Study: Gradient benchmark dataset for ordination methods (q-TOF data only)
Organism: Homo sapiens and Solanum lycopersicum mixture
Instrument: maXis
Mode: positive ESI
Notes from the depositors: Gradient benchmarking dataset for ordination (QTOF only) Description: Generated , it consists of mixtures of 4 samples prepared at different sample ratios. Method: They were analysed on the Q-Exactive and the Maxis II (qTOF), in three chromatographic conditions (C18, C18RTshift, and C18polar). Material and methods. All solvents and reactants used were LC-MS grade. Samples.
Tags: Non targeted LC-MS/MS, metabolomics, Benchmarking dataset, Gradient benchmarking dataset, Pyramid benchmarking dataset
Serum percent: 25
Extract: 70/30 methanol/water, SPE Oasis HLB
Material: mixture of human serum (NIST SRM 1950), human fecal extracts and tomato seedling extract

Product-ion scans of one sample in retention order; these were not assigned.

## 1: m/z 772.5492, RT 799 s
ProductMz | intensity [%]
123.1183 | 5
142.0851 | 9
313.2745 | 25
314.2784 | 9
362.3025 | 100
363.3060 | 23
380.3136 | 5
381.3176 | 4
769.5182 | 3
772.5519 | 5

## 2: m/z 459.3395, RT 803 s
ProductMz | intensity [%]
121.0968 | 5
144.0816 | 39
223.0855 | 12
224.0950 | 100
225.1020 | 18
226.1090 | 6
237.0993 | 14
347.1330 | 5
432.3450 | 6
459.3371 | 59

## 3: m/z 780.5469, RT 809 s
ProductMz | intensity [%]
184.0734 | 100
245.1520 | 4
309.2608 | 11
337.2524 | 5
355.2613 | 17
356.2655 | 4
462.2667 | 5
480.2777 | 20
481.2798 | 6
502.2641 | 3

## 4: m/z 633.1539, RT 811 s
ProductMz | intensity [%]
81.0707 | 7
223.0665 | 11
225.0612 | 11
285.0104 | 6
287.0088 | 6
299.0604 | 10
301.0606 | 8
355.0749 | 10
356.0728 | 8
633.1524 | 100

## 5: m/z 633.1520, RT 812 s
ProductMz | intensity [%]
223.0631 | 5
225.0523 | 6
285.0091 | 6
287.0052 | 5
299.0641 | 6
301.0615 | 6
355.0710 | 6
357.0692 | 9
358.0688 | 7
633.1493 | 100

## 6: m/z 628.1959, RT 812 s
ProductMz | intensity [%]
223.0637 | 56
225.0442 | 36
266.9989 | 15
281.0504 | 15
285.0100 | 48
299.0616 | 54
355.0704 | 100
356.0722 | 29
359.0280 | 27
371.1027 | 16

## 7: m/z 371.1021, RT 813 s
ProductMz | intensity [%]
167.0557 | 12
266.9989 | 43
267.9953 | 9
268.9797 | 33
281.0491 | 15
283.0299 | 23
285.0099 | 100
286.0081 | 31
287.0005 | 10
299.0652 | 45

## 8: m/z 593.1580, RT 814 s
ProductMz | intensity [%]
142.9386 | 24
167.0569 | 21
239.0943 | 53
266.9948 | 18
285.0087 | 100
286.0107 | 19
299.0609 | 35
355.0700 | 73
356.0692 | 23
357.0667 | 20

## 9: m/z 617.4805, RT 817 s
ProductMz | intensity [%]
331.9595 | 24
335.2174 | 92
336.2194 | 22
393.9678 | 43
455.9802 | 28
475.9908 | 32
477.9886 | 57
540.0080 | 100
558.0128 | 28
617.4728 | 89

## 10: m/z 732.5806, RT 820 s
ProductMz | intensity [%]
151.1104 | 8
158.0807 | 14
161.1337 | 9
184.0730 | 56
201.1644 | 14
215.1792 | 19
321.2580 | 18
339.2617 | 31
414.2986 | 100
415.3047 | 43

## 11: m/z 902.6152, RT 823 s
ProductMz | intensity [%]
236.0908 | 4
339.2699 | 15
340.2661 | 6
357.2783 | 10
492.3126 | 100
493.3145 | 31
494.3207 | 8
510.3137 | 3
884.6111 | 4
902.6179 | 6

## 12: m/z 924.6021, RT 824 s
ProductMz | intensity [%]
97.1066 | 2
532.3017 | 5
922.0082 | 12
923.0107 | 5
924.5946 | 100

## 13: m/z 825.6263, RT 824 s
ProductMz | intensity [%]
184.0705 | 3
201.1668 | 3
215.1759 | 3
339.2713 | 3
357.2797 | 18
397.3108 | 100
398.3103 | 29
399.3158 | 4
415.3140 | 5
771.5945 | 3

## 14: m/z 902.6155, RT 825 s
ProductMz | intensity [%]
321.2577 | 4
339.2680 | 14
340.2705 | 4
357.2794 | 8
492.3105 | 100
493.3148 | 32
494.3182 | 6
510.3203 | 5
848.5811 | 3
866.5915 | 3

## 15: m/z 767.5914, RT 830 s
ProductMz | intensity [%]
135.1179 | 5
175.1468 | 6
184.0748 | 20
195.1344 | 5
221.1590 | 5
248.1705 | 7
275.1932 | 8
357.2343 | 9
357.2795 | 100
358.2830 | 22

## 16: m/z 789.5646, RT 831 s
ProductMz | intensity [%]
115.0734 | 4
175.1432 | 4
184.0267 | 4
184.0728 | 100
185.0744 | 10
186.0824 | 4
229.1544 | 4
471.3454 | 5
787.6087 | 4
789.5602 | 75

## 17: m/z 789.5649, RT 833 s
ProductMz | intensity [%]
124.9967 | 1
184.0740 | 16
185.0775 | 1
357.2793 | 1
397.2659 | 3
398.2721 | 1
415.2802 | 4
416.2785 | 2
460.3155 | 1
789.5633 | 100

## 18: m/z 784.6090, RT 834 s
ProductMz | intensity [%]
135.1216 | 2
147.1201 | 3
184.0733 | 100
185.0771 | 8
321.2588 | 4
339.2666 | 9
357.2781 | 75
358.2840 | 27
713.5613 | 4

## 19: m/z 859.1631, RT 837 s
ProductMz | intensity [%]
283.0252 | 10
387.2271 | 7
411.1860 | 6
413.1991 | 10
415.2390 | 6
429.1986 | 10
823.5035 | 12
824.4958 | 13
825.4989 | 6
859.1655 | 100

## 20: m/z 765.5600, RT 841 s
ProductMz | intensity [%]
175.1497 | 3
184.0711 | 3
261.1906 | 4
275.2012 | 5
355.2635 | 15
356.2638 | 4
357.2778 | 100
358.2879 | 16
359.2857 | 3
373.2746 | 8

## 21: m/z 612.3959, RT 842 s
ProductMz | intensity [%]
182.0487 | 100
183.0529 | 10
194.0496 | 20
196.0645 | 23
250.1123 | 31
544.3298 | 33
545.3323 | 11
556.3349 | 23
557.3289 | 11
612.3915 | 33

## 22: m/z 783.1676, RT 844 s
ProductMz | intensity [%]
146.9809 | 3
184.0730 | 100
185.0770 | 5
201.1642 | 3
339.2674 | 3
357.0617 | 3
357.2792 | 4
464.2841 | 7
465.2840 | 4
783.1707 | 17

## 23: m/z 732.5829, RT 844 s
ProductMz | intensity [%]
158.0809 | 10
184.0736 | 44
201.1630 | 12
215.1790 | 13
321.2590 | 16
339.2708 | 37
357.2793 | 48
358.2855 | 15
414.2999 | 100
415.3017 | 32

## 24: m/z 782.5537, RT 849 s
ProductMz | intensity [%]
123.1182 | 3
126.0211 | 5
146.9766 | 3
184.0737 | 100
208.0579 | 4
229.1612 | 3
339.2696 | 6
464.2815 | 25
465.2846 | 11
597.4813 | 3

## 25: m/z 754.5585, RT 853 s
ProductMz | intensity [%]
125.0025 | 5
184.0727 | 100
249.9705 | 3
323.2535 | 3
454.2827 | 3
477.2960 | 3
679.5219 | 3
751.5227 | 4
752.5148 | 3
754.5497 | 36

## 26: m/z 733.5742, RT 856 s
ProductMz | intensity [%]
158.0827 | 11
184.0760 | 16
215.1804 | 21
229.1605 | 9
252.1601 | 8
321.2592 | 12
339.2685 | 31
340.2692 | 12
414.2986 | 100
415.3037 | 31

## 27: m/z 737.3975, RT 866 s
ProductMz | intensity [%]
286.0266 | 16
306.2779 | 14
318.0535 | 16
337.2723 | 6
342.2815 | 100
343.2801 | 22
346.0831 | 8
705.3624 | 27
706.3711 | 16
707.3757 | 13

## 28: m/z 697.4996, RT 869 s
ProductMz | intensity [%]
264.2710 | 79
265.2748 | 12
319.2240 | 17
401.2665 | 100
402.2700 | 40
403.2761 | 12
417.2575 | 11
522.5224 | 19
524.4975 | 9
697.4986 | 71

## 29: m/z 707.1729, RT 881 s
ProductMz | intensity [%]
134.9798 | 93
263.2396 | 78
356.0768 | 94
357.0763 | 100
361.0302 | 79
534.5177 | 87
551.3214 | 86
575.4984 | 74
597.4899 | 96
663.4545 | 79

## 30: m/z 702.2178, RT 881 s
ProductMz | intensity [%]
167.0553 | 23
223.0626 | 53
225.0439 | 29
285.0083 | 38
299.0620 | 61
355.0703 | 100
356.0710 | 44
357.0702 | 23
359.0294 | 68
429.0949 | 38

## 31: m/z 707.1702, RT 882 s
ProductMz | intensity [%]
223.0633 | 11
286.0120 | 6
299.0647 | 8
300.0607 | 6
355.0728 | 11
356.0667 | 8
357.0664 | 15
358.0689 | 5
361.0203 | 5
707.1696 | 100

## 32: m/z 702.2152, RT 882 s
ProductMz | intensity [%]
223.0632 | 40
225.0440 | 21
285.0099 | 36
299.0620 | 51
300.0612 | 15
355.0698 | 100
356.0703 | 33
359.0290 | 48
371.1005 | 16
429.0880 | 16

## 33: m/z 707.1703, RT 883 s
ProductMz | intensity [%]
223.0633 | 6
285.0107 | 4
287.0091 | 4
299.0615 | 7
301.0577 | 5
355.0663 | 7
356.0719 | 6
357.0670 | 13
361.0262 | 5
707.1691 | 100

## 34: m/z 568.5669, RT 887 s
ProductMz | intensity [%]
282.2768 | 9
283.2609 | 51
284.2949 | 100
285.2893 | 9
302.3108 | 7
311.2962 | 80
312.3237 | 49
313.3085 | 10
330.3403 | 7
568.5635 | 64

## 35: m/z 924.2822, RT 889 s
ProductMz | intensity [%]
285.0042 | 25
299.0624 | 40
355.0697 | 100
356.0739 | 41
357.0666 | 27
359.0269 | 62
360.0316 | 23
371.1010 | 40
429.0871 | 36
922.0048 | 26

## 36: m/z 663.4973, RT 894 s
ProductMz | intensity [%]
128.0336 | 9
421.2639 | 19
440.2045 | 10
495.2622 | 46
496.2703 | 10
551.3303 | 28
576.4647 | 11
607.3905 | 10
645.4821 | 9
663.4944 | 100

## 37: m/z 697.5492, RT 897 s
ProductMz | intensity [%]
321.2345 | 23
323.2570 | 82
397.2696 | 100
398.2702 | 24
401.2651 | 68
414.3067 | 26
415.2489 | 57
416.2478 | 36
417.2558 | 26
695.5185 | 92

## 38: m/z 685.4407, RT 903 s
ProductMz | intensity [%]
95.0871 | 11
135.1149 | 8
261.2197 | 12
262.2220 | 8
313.2755 | 8
317.2493 | 11
573.4788 | 11
574.4933 | 11
575.5093 | 8
685.4349 | 100

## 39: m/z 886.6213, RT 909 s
ProductMz | intensity [%]
177.1638 | 5
323.2725 | 6
339.2692 | 4
341.2814 | 15
357.2776 | 22
358.2850 | 6
492.3083 | 7
494.3256 | 100
495.3297 | 43
850.6099 | 5

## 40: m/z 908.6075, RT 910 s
ProductMz | intensity [%]
117.0902 | 9
124.0877 | 8
177.1617 | 7
247.1696 | 6
385.3318 | 7
415.2840 | 6
516.3094 | 10
685.4291 | 12
906.5856 | 13
908.5997 | 100

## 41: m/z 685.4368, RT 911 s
ProductMz | intensity [%]
169.0242 | 1
239.2339 | 1
313.2766 | 1
573.4893 | 3
574.4899 | 1
575.5073 | 1
685.4354 | 100

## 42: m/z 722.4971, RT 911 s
ProductMz | intensity [%]
439.2047 | 11
495.2666 | 50
496.2681 | 16
551.3282 | 66
552.3332 | 22
607.3929 | 32
608.3936 | 12
663.4523 | 17
664.4525 | 7
685.4308 | 100

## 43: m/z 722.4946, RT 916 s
ProductMz | intensity [%]
439.2020 | 14
495.2660 | 60
496.2675 | 18
551.3268 | 62
552.3320 | 21
607.3894 | 45
608.3922 | 19
663.4509 | 20
664.4553 | 12
685.4360 | 100

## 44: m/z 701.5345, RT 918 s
ProductMz | intensity [%]
401.2644 | 100
402.2692 | 39
495.2650 | 9
573.4803 | 10
641.5171 | 21
642.5075 | 10
670.4888 | 14
698.5320 | 13
699.4971 | 21
701.5302 | 82

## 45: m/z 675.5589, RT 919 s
ProductMz | intensity [%]
149.1342 | 8
215.1787 | 8
247.1699 | 6
261.1863 | 11
265.2516 | 9
339.2667 | 16
357.2786 | 100
358.2798 | 21
435.2796 | 9
590.4800 | 7

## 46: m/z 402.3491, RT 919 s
ProductMz | intensity [%]
136.0511 | 32
137.0597 | 100
138.0653 | 29
163.0773 | 16
177.0896 | 85
191.1415 | 12
262.0455 | 16
278.0830 | 27
280.0782 | 20
402.3441 | 19

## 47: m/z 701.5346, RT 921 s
ProductMz | intensity [%]
125.0212 | 4
323.2560 | 5
324.2587 | 2
401.2659 | 100
402.2674 | 28
403.2721 | 3
599.4987 | 3
698.5382 | 4
699.5466 | 4
701.5320 | 74

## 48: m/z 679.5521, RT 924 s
ProductMz | intensity [%]
301.2527 | 76
358.2819 | 26
495.2680 | 100
496.2702 | 22
551.3305 | 87
552.3356 | 21
607.3917 | 57
608.3916 | 27
663.4512 | 28
677.5088 | 38

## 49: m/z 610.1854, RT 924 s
ProductMz | intensity [%]
167.0542 | 23
239.0956 | 55
281.0524 | 18
285.0118 | 41
286.0094 | 19
299.0590 | 38
355.0680 | 100
356.0700 | 28
400.9900 | 13
418.9985 | 16

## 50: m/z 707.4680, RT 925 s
ProductMz | intensity [%]
134.9828 | 14
495.2655 | 100
496.2693 | 32
551.3302 | 91
552.3288 | 29
595.4688 | 18
607.3917 | 66
608.3949 | 23
663.4518 | 45
664.4604 | 20

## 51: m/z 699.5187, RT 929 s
ProductMz | intensity [%]
321.2388 | 57
322.2448 | 9
401.2645 | 100
402.2712 | 27
403.2669 | 3
415.2414 | 14
597.4865 | 5
671.3815 | 8
697.4973 | 10
699.5129 | 81

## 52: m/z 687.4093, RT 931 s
ProductMz | intensity [%]
573.4863 | 4
574.4901 | 2
685.4346 | 100

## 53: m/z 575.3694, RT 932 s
ProductMz | intensity [%]
124.0043 | 9
209.0537 | 67
210.0572 | 12
334.2415 | 51
335.2407 | 7
352.2548 | 10
475.3530 | 100
476.3520 | 37
573.4761 | 8
575.3693 | 8

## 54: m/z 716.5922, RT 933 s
ProductMz | intensity [%]
158.0794 | 11
163.1508 | 9
213.1600 | 10
323.2740 | 48
341.2831 | 43
416.3174 | 100
417.3181 | 22
475.3531 | 17
713.5240 | 12
714.5442 | 10

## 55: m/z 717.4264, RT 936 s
ProductMz | intensity [%]
161.1346 | 19
414.3000 | 26
416.3084 | 22
497.2821 | 26
498.2869 | 14
669.4116 | 100
670.4080 | 51
702.4013 | 76
703.4055 | 35
715.5470 | 30

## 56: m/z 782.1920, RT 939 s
ProductMz | intensity [%]
184.0708 | 19
301.0525 | 8
356.0759 | 11
357.0699 | 23
358.0636 | 11
361.0271 | 10
362.3072 | 7
374.0968 | 6
702.3924 | 7
782.1860 | 100

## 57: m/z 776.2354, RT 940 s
ProductMz | intensity [%]
223.0636 | 35
225.0433 | 13
285.0107 | 27
299.0617 | 56
355.0702 | 100
356.0710 | 34
357.0689 | 19
359.0290 | 46
371.1012 | 28
429.0861 | 20

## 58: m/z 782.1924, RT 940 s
ProductMz | intensity [%]
223.0616 | 13
224.0659 | 9
285.0081 | 10
299.0619 | 10
355.0680 | 14
356.0726 | 16
357.0708 | 28
358.0714 | 9
361.0263 | 14
782.1855 | 100

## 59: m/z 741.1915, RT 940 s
ProductMz | intensity [%]
149.0462 | 27
167.0529 | 30
225.0424 | 35
239.0948 | 35
281.0486 | 40
299.0623 | 94
300.0605 | 42
359.0250 | 56
461.2858 | 47
739.5467 | 100

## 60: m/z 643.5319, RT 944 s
ProductMz | intensity [%]
299.1572 | 4
323.2484 | 7
331.2191 | 5
343.2657 | 9
351.1454 | 5
643.5243 | 100
